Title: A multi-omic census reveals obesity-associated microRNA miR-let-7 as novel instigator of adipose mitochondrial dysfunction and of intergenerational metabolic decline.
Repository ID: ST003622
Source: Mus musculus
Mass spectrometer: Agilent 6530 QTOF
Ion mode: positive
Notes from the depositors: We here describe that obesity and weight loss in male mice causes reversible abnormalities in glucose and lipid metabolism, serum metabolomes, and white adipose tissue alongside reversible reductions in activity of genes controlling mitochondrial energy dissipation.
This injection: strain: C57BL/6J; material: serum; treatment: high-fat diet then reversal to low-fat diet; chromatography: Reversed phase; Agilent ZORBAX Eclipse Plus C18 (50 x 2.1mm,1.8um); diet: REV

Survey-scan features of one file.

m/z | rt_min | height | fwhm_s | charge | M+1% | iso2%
217.107 | 8.95 | 1.5e3 | 3 | - | - | -
566.890 | 8.95 | 1.3e3 | 27 | - | - | -
145.114 | 8.95 | 1.1e3 | 2 | - | - | -
294.179 | 8.95 | 7.9e2 | 12 | - | - | -
770.859 | 8.95 | 7.2e2 | 4 | - | - | -
407.204 | 8.96 | 7.7e2 | 8 | - | - | -
584.474 | 8.96 | 1.5e3 | 4 | 1 | 48 | -
480.235 | 8.96 | 1.5e3 | 26 | - | - | -
634.876 | 8.96 | 1.1e3 | 28 | - | - | -
861.611 | 8.96 | 8.9e2 | 16 | - | - | -
360.341 | 8.96 | 8.1e2 | 8 | - | - | -
634.449 | 8.96 | 8.0e2 | 2 | - | - | -
304.298 | 8.96 | 7.4e2 | 4 | - | - | -
498.902 | 8.97 | 1.6e3 | 54 | - | - | -
294.941 | 8.97 | 9.7e2 | 6 | - | - | -
873.621 | 8.97 | 6.7e2 | 11 | 1 | 72 | -
455.307 | 8.97 | 2.1e3 | 11 | - | - | -
294.939 | 8.97 | 1.3e3 | 28 | - | - | -
1013.672 | 8.97 | 1.0e3 | 18 | - | - | -
298.346 | 8.97 | 8.0e2 | 21 | - | - | -
486.194 | 8.97 | 7.9e2 | 3 | - | - | -
331.203 | 8.97 | 7.3e2 | 3 | - | - | -
124.086 | 8.97 | 7.1e2 | 10 | - | - | -
540.445 | 8.98 | 1.9e3 | 4 | - | - | -
217.105 | 8.98 | 1.7e3 | 41 | - | - | -
362.927 | 8.98 | 1.6e3 | 9 | - | - | -
100.156 | 8.98 | 1.5e3 | 9 | - | - | -
998.696 | 8.98 | 8.8e2 | 32 | - | - | -
894.486 | 8.98 | 7.3e2 | 28 | - | - | -
143.033 | 8.99 | 4.0e3 | 73 | - | - | -
443.303 | 8.99 | 1.7e3 | 6 | - | - | -
501.373 | 8.99 | 9.6e2 | 4 | - | - | -
496.420 | 9.00 | 2.2e3 | 4 | - | - | -
413.324 | 9.00 | 2.0e3 | 4 | - | - | -
406.204 | 9.00 | 1.6e3 | 37 | - | - | -
273.166 | 9.00 | 7.6e2 | 3 | - | - | -
678.469 | 9.00 | 7.2e2 | 3 | - | - | -
838.834 | 9.00 | 7.1e2 | 15 | - | - | -
457.340 | 9.00 | 2.5e3 | 3 | - | - | -
145.078 | 9.00 | 2.0e3 | 7 | - | - | -
364.340 | 9.00 | 1.3e3 | 4 | - | - | -
121.172 | 9.00 | 1.1e3 | 2 | - | - | -
406.298 | 9.00 | 7.7e2 | 2 | - | - | -
1014.682 | 9.00 | 6.8e2 | 10 | - | - | -
408.369 | 9.01 | 2.3e3 | 3 | 1 | 30 | -
227.125 | 9.01 | 1.8e3 | 16 | - | - | -
453.398 | 9.01 | 7.6e2 | 2 | - | - | -
369.298 | 9.01 | 1.8e3 | 5 | - | - | -
150.028 | 9.01 | 9.3e2 | 5 | - | - | -
414.326 | 9.01 | 7.7e2 | 4 | - | - | -
466.535 | 9.01 | 6.9e2 | 4 | - | - | -
429.297 | 9.02 | 9.0e2 | 3 | - | - | -
257.298 | 9.03 | 7.9e2 | 3 | - | - | -
263.078 | 9.03 | 7.3e2 | 6 | - | - | -
136.054 | 9.03 | 6.8e2 | 16 | - | - | -
664.449 | 9.03 | 6.9e2 | 11 | - | - | -
257.308 | 9.03 | 6.8e2 | 3 | - | - | -
159.027 | 9.03 | 6.7e2 | 3 | - | - | -
405.299 | 9.04 | 1.4e3 | 24 | - | - | -
448.353 | 9.04 | 6.8e2 | 4 | - | - | -
145.081 | 9.05 | 1.9e3 | 2 | - | - | -
147.983 | 9.05 | 1.6e3 | 30 | - | - | -
406.307 | 9.06 | 7.5e2 | 3 | - | - | -
458.282 | 9.06 | 1.4e3 | 10 | - | - | -
566.896 | 9.06 | 9.1e2 | 2 | - | - | -
122.093 | 9.07 | 1.6e3 | 28 | - | - | -
158.153 | 9.07 | 9.4e2 | 3 | - | - | -
114.068 | 9.07 | 1.3e3 | 24 | - | - | -
426.312 | 9.07 | 9.8e2 | 6 | - | - | -
906.814 | 9.07 | 6.7e2 | 2 | - | - | -
340.359 | 9.08 | 2.1e3 | 27 | - | - | -
124.089 | 9.08 | 7.1e2 | 2 | - | - | -
407.206 | 9.08 | 8.5e2 | 8 | - | - | -
663.453 | 9.09 | 1.2e3 | 14 | - | - | -
501.164 | 9.10 | 1.1e3 | 26 | - | - | -
294.941 | 9.10 | 7.8e2 | 3 | - | - | -
342.373 | 9.10 | 1.6e3 | 33 | - | - | -
261.133 | 9.10 | 1.1e3 | 9 | - | - | -
257.306 | 9.10 | 1.0e3 | 6 | - | - | -
276.167 | 9.10 | 9.5e2 | 15 | - | - | -
121.168 | 9.11 | 1.0e3 | 6 | - | - | -
145.114 | 9.11 | 1.0e3 | 5 | - | - | -
391.287 | 9.11 | 1.4e3 | 3 | - | - | -
999.688 | 9.12 | 7.0e2 | 4 | - | - | -
228.269 | 9.12 | 3.9e3 | 55 | - | - | -
158.964 | 9.12 | 1.8e3 | 28 | - | - | -
422.329 | 9.12 | 1.2e3 | 5 | - | - | -
158.156 | 9.12 | 7.6e2 | 2 | - | - | -
417.299 | 9.13 | 1.7e3 | 23 | - | - | -
997.693 | 9.13 | 1.2e3 | 28 | - | - | -
242.927 | 9.13 | 1.0e3 | 4 | - | - | -
184.986 | 9.13 | 9.7e2 | 17 | - | - | -
678.473 | 9.13 | 8.0e2 | 3 | - | - | -
100.184 | 9.14 | 8.3e2 | 5 | - | - | -
182.190 | 9.14 | 1.4e3 | 26 | - | - | -
294.182 | 9.14 | 7.3e2 | 4 | - | - | -
766.529 | 9.15 | 7.5e2 | 5 | - | - | -
332.326 | 9.15 | 7.4e2 | 3 | - | - | -
263.079 | 9.15 | 7.4e2 | 5 | - | - | -
273.168 | 9.16 | 8.5e2 | 17 | - | - | -
664.452 | 9.16 | 7.8e2 | 5 | - | - | -
195.120 | 9.16 | 7.2e2 | 5 | - | - | -
271.156 | 9.16 | 7.8e2 | 7 | - | - | -
425.360 | 9.16 | 6.9e2 | 3 | - | - | -
227.125 | 9.17 | 2.0e3 | 25 | - | - | -
1013.665 | 9.17 | 9.5e2 | 3 | - | - | -
407.204 | 9.18 | 8.2e2 | 3 | - | - | -
294.179 | 9.18 | 7.8e2 | 5 | - | - | -
158.153 | 9.18 | 7.7e2 | 12 | - | - | -
100.156 | 9.19 | 1.5e3 | 14 | - | - | -
261.132 | 9.19 | 1.0e3 | 13 | - | - | -
298.347 | 9.19 | 8.3e2 | 4 | - | - | -
456.311 | 9.20 | 8.3e2 | 4 | - | - | -
485.191 | 9.21 | 1.3e3 | 23 | - | - | -
147.077 | 9.21 | 9.9e2 | 9 | - | - | -
352.336 | 9.21 | 8.9e2 | 4 | - | - | -
121.138 | 9.21 | 2.0e3 | 3 | - | - | -
362.927 | 9.21 | 1.7e3 | 22 | - | - | -
722.501 | 9.21 | 9.0e2 | 5 | - | - | -
900.442 | 9.21 | 6.8e2 | 29 | - | - | -
861.616 | 9.21 | 6.7e2 | 4 | - | - | -
391.282 | 9.22 | 1.1e3 | 2 | - | - | -
215.123 | 9.22 | 7.3e2 | 3 | - | - | -
173.077 | 9.22 | 7.1e2 | 2 | - | - | -
145.079 | 9.22 | 1.8e3 | 2 | - | - | -
459.282 | 9.22 | 8.7e2 | 3 | - | - | -
455.309 | 9.23 | 1.9e3 | 13 | - | - | -
124.086 | 9.23 | 7.6e2 | 22 | - | - | -
195.125 | 9.23 | 7.1e2 | 4 | - | - | -
158.156 | 9.23 | 7.6e2 | 6 | - | - | -
158.964 | 9.24 | 1.7e3 | 14 | - | - | -
770.851 | 9.24 | 1.1e3 | 5 | - | - | -
435.337 | 9.24 | 7.7e2 | 12 | - | - | -
838.840 | 9.24 | 7.5e2 | 21 | - | - | -
456.320 | 9.24 | 7.2e2 | 6 | - | - | -
458.277 | 9.24 | 1.5e3 | 4 | - | - | -
145.114 | 9.24 | 1.1e3 | 5 | - | - | -
1013.671 | 9.24 | 8.7e2 | 7 | - | - | -
360.342 | 9.24 | 7.5e2 | 14 | - | - | -
411.302 | 9.25 | 7.5e2 | 4 | - | - | -
304.300 | 9.26 | 7.2e2 | 17 | - | - | -
217.106 | 9.27 | 1.5e3 | 12 | - | - | -
634.873 | 9.27 | 1.0e3 | 12 | - | - | -
331.208 | 9.27 | 7.0e2 | 3 | - | - | -
770.848 | 9.27 | 8.1e2 | 8 | - | - | -
271.159 | 9.28 | 8.7e2 | 4 | - | - | -
509.288 | 9.28 | 8.0e2 | 2 | - | - | -
298.345 | 9.28 | 7.2e2 | 4 | - | - | -
422.325 | 9.28 | 1.3e3 | 15 | - | - | -
178.123 | 9.29 | 1.1e3 | 6 | - | - | -
406.207 | 9.29 | 1.2e3 | 4 | 1 | 40 | -
271.152 | 9.29 | 7.7e2 | 4 | - | - | -
340.361 | 9.30 | 1.5e3 | 8 | - | - | -
678.477 | 9.30 | 7.5e2 | 14 | - | - | -
294.181 | 9.30 | 7.4e2 | 3 | - | - | -
145.112 | 9.31 | 1.1e3 | 2 | - | - | -
722.501 | 9.31 | 9.6e2 | 11 | 1 | 44 | -
331.213 | 9.31 | 7.3e2 | 3 | - | - | -
566.893 | 9.32 | 1.3e3 | 7 | - | - | -
352.340 | 9.32 | 8.9e2 | 21 | - | - | -
274.275 | 9.32 | 7.5e2 | 10 | - | - | -
458.281 | 9.32 | 1.5e3 | 4 | - | - | -
702.864 | 9.32 | 1.0e3 | 27 | - | - | -
65.020 | 9.33 | 8.9e2 | 9 | - | - | -
182.193 | 9.33 | 8.2e2 | 3 | - | - | -
406.203 | 9.33 | 1.4e3 | 9 | - | - | -
566.886 | 9.33 | 1.2e3 | 5 | - | - | -
229.275 | 9.33 | 7.6e2 | 9 | - | - | -
443.305 | 9.34 | 1.6e3 | 26 | - | - | -
974.808 | 9.34 | 7.4e2 | 20 | - | - | -
943.991 | 9.34 | 2.2e3 | 76 | - | - | -
242.928 | 9.34 | 1.2e3 | 6 | - | - | -
459.275 | 9.35 | 1.0e3 | 14 | - | - | -
140.066 | 9.35 | 7.1e2 | 3 | - | - | -
766.531 | 9.35 | 6.9e2 | 13 | - | - | -
422.331 | 9.37 | 9.8e2 | 3 | - | - | -
114.069 | 9.38 | 1.1e3 | 2 | - | - | -
242.924 | 9.38 | 1.4e3 | 10 | - | - | -
145.079 | 9.39 | 1.9e3 | 3 | - | - | -
678.480 | 9.39 | 8.2e2 | 2 | - | - | -
273.166 | 9.39 | 7.2e2 | 13 | - | - | -
158.967 | 9.40 | 1.3e3 | 3 | - | - | -
997.691 | 9.40 | 1.3e3 | 19 | - | - | -
498.895 | 9.41 | 9.0e2 | 3 | - | - | -
485.186 | 9.42 | 9.2e2 | 3 | - | - | -
145.985 | 9.42 | 2.6e3 | 59 | - | - | -
915.412 | 9.42 | 1.0e3 | 14 | - | - | -
121.170 | 9.42 | 1.0e3 | 20 | - | - | -
471.275 | 9.42 | 8.2e2 | 8 | - | - | -
331.210 | 9.42 | 7.0e2 | 4 | - | - | -
455.308 | 9.43 | 1.5e3 | 7 | - | - | -
362.924 | 9.43 | 8.3e2 | 3 | - | - | -
678.473 | 9.43 | 8.0e2 | 8 | 1 | 51 | -
342.373 | 9.43 | 8.6e2 | 2 | - | - | -
917.407 | 9.43 | 6.7e2 | 16 | - | - | -
178.122 | 9.44 | 1.3e3 | 14 | - | - | -
128.150 | 9.44 | 7.9e2 | 3 | - | - | -
501.163 | 9.45 | 1.3e3 | 15 | - | - | -
1013.667 | 9.45 | 1.2e3 | 11 | 1 | 76 | -
447.341 | 9.45 | 1.3e3 | 1 | - | - | -
